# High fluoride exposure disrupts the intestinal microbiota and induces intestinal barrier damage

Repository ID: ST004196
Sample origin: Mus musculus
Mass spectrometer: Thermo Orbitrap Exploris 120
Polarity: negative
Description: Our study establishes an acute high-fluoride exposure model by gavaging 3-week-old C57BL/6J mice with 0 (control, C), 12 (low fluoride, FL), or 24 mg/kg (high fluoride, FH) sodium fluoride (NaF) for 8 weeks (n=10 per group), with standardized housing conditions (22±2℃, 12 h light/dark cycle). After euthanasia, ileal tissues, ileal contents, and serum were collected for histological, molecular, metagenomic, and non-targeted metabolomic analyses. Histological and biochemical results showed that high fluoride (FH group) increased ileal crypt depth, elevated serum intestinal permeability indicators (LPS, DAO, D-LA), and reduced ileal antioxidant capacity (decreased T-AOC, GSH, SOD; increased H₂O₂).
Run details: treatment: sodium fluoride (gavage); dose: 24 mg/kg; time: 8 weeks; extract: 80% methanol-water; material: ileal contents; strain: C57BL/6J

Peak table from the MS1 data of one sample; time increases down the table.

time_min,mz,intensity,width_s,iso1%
2.00,201.1241,7.2e5,6,10
2.00,87.0086,1.9e6,81,-
2.02,88.9879,1.9e6,1,-
2.05,75.0086,1.6e6,4,-
2.05,327.1304,3.6e5,8,19
2.06,146.9383,1.4e6,17,-
2.07,88.9879,2.3e6,4,-
2.07,207.9308,4.7e5,74,-
2.09,225.0877,2.3e6,8,11
2.14,287.0331,3.8e5,6,16
2.15,88.9879,2.2e6,4,-
2.15,75.0086,1.5e6,6,-
2.21,189.8577,2.0e6,66,-
2.21,88.9879,2.5e6,5,3
2.25,259.1294,4.3e5,7,-
2.25,146.9383,1.4e6,10,-
2.25,75.0086,1.5e6,6,-
2.25,112.9854,5.6e5,18,-
2.26,198.9360,8.0e5,66,-
2.26,117.0191,4.2e5,10,-
2.27,288.1559,4.7e5,8,13
2.29,187.8607,3.1e6,66,3
2.31,88.9879,2.5e6,5,-
2.31,146.9383,1.4e6,2,-
2.31,214.8797,9.0e5,53,-
2.32,112.9854,5.6e5,5,-
2.32,96.9599,1.2e6,5,-
2.34,146.9383,1.5e6,3,-
2.35,336.8581,5.4e5,48,-
2.37,88.9879,2.3e6,4,-
2.38,146.9383,1.5e6,32,-
2.39,207.8364,7.5e5,55,-
2.40,431.1187,3.6e5,12,23
2.41,382.0995,7.8e5,11,-
2.41,112.9854,5.5e5,1,-
2.41,180.8993,4.9e5,58,-
2.41,96.9599,1.0e6,3,-
2.43,88.9879,2.9e6,6,-
2.46,96.9599,1.1e6,2,-
2.49,96.9599,9.4e5,1,-
2.50,287.0330,4.4e5,6,12
2.52,75.0086,1.6e6,13,-
2.52,96.9599,1.1e6,3,-
2.53,112.9854,6.6e5,25,-
2.56,88.9879,3.1e6,5,-
2.56,96.9599,9.1e5,2,-
2.56,279.1080,4.0e5,8,-
2.56,75.0086,1.6e6,5,-
2.59,88.9879,2.4e6,3,-
2.59,96.9599,8.6e5,3,-
2.59,380.1553,7.0e5,10,-
2.60,227.1397,1.1e6,7,14
2.63,96.9599,8.1e5,2,-
2.64,88.9879,2.5e6,4,-
2.64,215.8681,3.9e5,56,-
2.66,206.0455,5.2e5,8,-
2.68,96.9599,8.3e5,2,-
2.71,75.0086,1.5e6,6,-
2.71,259.1294,6.7e5,5,13
2.72,96.9599,7.9e5,6,-
2.75,197.8076,2.8e6,38,-
2.75,195.8106,2.3e6,38,3
2.75,205.8394,8.1e5,55,-
2.76,194.0455,6.3e5,7,-
2.76,117.0191,4.4e5,27,-
2.77,75.0086,1.6e6,10,-
2.79,199.8046,1.4e6,45,-
2.79,96.9599,7.0e5,3,-
2.80,235.9257,1.3e6,73,-
2.81,184.0612,8.6e5,5,-
2.81,461.1291,3.7e5,6,-
2.81,88.9879,1.4e6,1,-
2.83,359.0974,4.4e5,4,21
2.84,88.9879,1.3e6,4,-
2.84,206.0455,7.7e5,5,-
2.85,244.1298,4.1e5,4,13
2.85,245.1138,3.1e6,4,11
2.85,227.1033,1.1e6,3,11
2.85,447.1864,5.0e5,3,25
2.86,229.1553,1.9e6,3,12
2.86,880.3350,6.8e5,3,78
2.88,537.1992,4.2e5,2,47
2.89,346.1610,7.7e5,3,16
2.89,117.0191,4.6e5,8,-
2.89,865.3299,4.2e5,2,65
2.91,88.9879,8.9e5,7,-
2.91,799.3088,8.0e5,2,65
2.91,316.1507,7.3e5,3,14
2.91,784.3036,3.9e5,2,61
2.92,341.0902,4.4e5,3,12
2.92,75.0086,1.5e6,5,-
2.94,302.1352,1.1e6,3,13
2.95,230.9964,6.3e5,17,9
2.96,279.0842,9.5e5,2,11
2.96,112.9854,6.2e5,12,-
2.97,117.0555,9.7e5,4,6
2.97,227.1397,1.7e6,3,12
2.97,359.0974,1.3e6,3,16
2.98,735.1878,4.4e5,4,-
2.99,330.1664,8.9e5,3,14
2.99,360.1403,4.3e5,3,13
2.99,381.1394,4.0e5,2,15
2.99,447.1136,1.5e6,3,20
3.00,251.1033,5.1e5,2,15
3.01,302.1715,3.9e5,2,-
3.02,472.1579,1.2e6,2,24
3.02,294.1202,6.0e5,2,10
3.02,638.1716,4.1e5,2,28
3.02,619.2472,5.8e5,3,27
3.02,392.1190,5.4e5,3,19
3.02,278.1141,5.1e5,2,16
3.03,676.2683,5.5e5,3,36
3.03,505.2044,3.8e5,3,25
3.03,302.1351,1.2e6,3,10
3.03,562.2259,4.0e5,3,25
3.04,702.3304,7.8e5,2,35
3.04,906.4313,5.1e5,3,44
3.04,389.1205,4.0e5,2,23
3.05,229.1553,2.0e6,2,12
3.05,245.1138,1.6e6,3,11
3.05,415.0807,1.6e6,3,16
3.05,322.1402,9.4e5,3,15
3.05,332.1246,4.5e5,3,16
3.05,403.1236,4.1e5,3,15
3.06,778.3725,1.9e6,3,45
3.06,415.1824,8.8e5,3,18
3.06,445.1341,1.2e6,2,22
3.06,496.2039,9.7e5,3,23
3.07,219.0869,1.4e6,2,12
3.07,129.0191,8.1e5,31,6
3.07,75.0086,1.5e6,7,-
3.08,261.0069,1.2e6,6,-
3.08,348.1192,5.6e5,6,25
3.08,710.1776,3.7e5,2,51
3.08,665.1802,2.0e6,2,36
3.08,429.1533,1.3e6,2,24
3.08,349.0119,1.2e6,3,16
3.08,271.0694,1.1e6,3,13
3.08,707.3355,1.0e6,2,35
3.08,507.0962,9.8e5,2,29
3.08,227.1033,9.1e5,4,13
3.08,607.1867,8.0e5,2,26
3.08,611.2612,7.5e5,2,37
3.08,239.0588,6.9e5,2,16
3.08,330.1663,6.4e5,3,-
3.08,249.0875,5.8e5,2,-
3.08,869.2671,3.7e5,2,33
3.08,868.2615,3.6e5,2,-
3.09,497.0675,5.2e5,3,35
3.09,161.0815,5.4e5,3,-
3.09,647.2754,4.3e5,2,31
3.09,465.1428,3.9e5,3,29
3.10,227.1397,1.0e6,4,11
3.10,487.2513,1.0e6,2,26
3.10,394.1610,4.0e5,2,-
3.10,313.0922,2.4e6,2,15
3.10,293.0777,5.3e5,2,21
3.11,402.1217,7.3e5,2,-
3.11,502.0464,4.3e5,2,24
3.11,158.0819,1.3e6,3,8
3.11,246.9913,1.2e6,5,-
3.11,288.1559,8.3e5,2,14
3.11,235.1084,6.3e5,2,15
3.11,324.0224,4.7e5,2,-
3.11,202.0717,4.3e5,3,-
3.11,305.0330,4.3e5,3,-
3.11,260.0229,3.7e5,4,-
3.11,356.1454,3.7e5,2,-
3.12,321.0643,6.8e5,5,14
3.12,310.0926,4.4e5,3,12
3.12,284.1246,1.0e6,3,13
3.12,343.9621,8.7e5,3,13
3.12,496.9969,4.2e5,2,26
3.13,188.9859,1.4e6,7,7
3.13,404.0745,1.0e6,3,18
3.13,389.0716,4.7e5,3,19
3.13,431.0935,6.6e5,2,13
3.13,345.0752,6.3e5,2,14
3.14,360.0931,3.7e5,2,29
3.14,75.0086,1.5e6,6,-
3.14,291.0981,1.4e6,2,15
3.14,718.3614,5.4e5,2,30
3.15,628.2344,5.1e5,1,34
3.15,645.3088,1.0e6,2,30
3.15,417.1030,3.7e5,2,-
3.15,274.0385,1.2e6,3,13
3.15,241.1189,1.0e6,2,10
3.15,128.0350,1.0e6,3,6
3.15,322.1248,7.1e5,2,-
3.15,359.0543,6.8e5,2,18
3.15,573.1851,4.2e5,2,28
3.16,281.1113,7.1e5,2,12
3.16,293.1138,5.8e5,2,-
3.16,342.1299,5.2e5,3,22
3.16,295.1060,4.3e5,2,-
3.16,260.0325,4.2e5,2,-
3.16,342.1661,2.1e6,2,16
3.17,455.1760,7.3e5,2,21
3.17,539.2338,5.2e5,2,29
3.17,261.0875,1.1e6,2,14
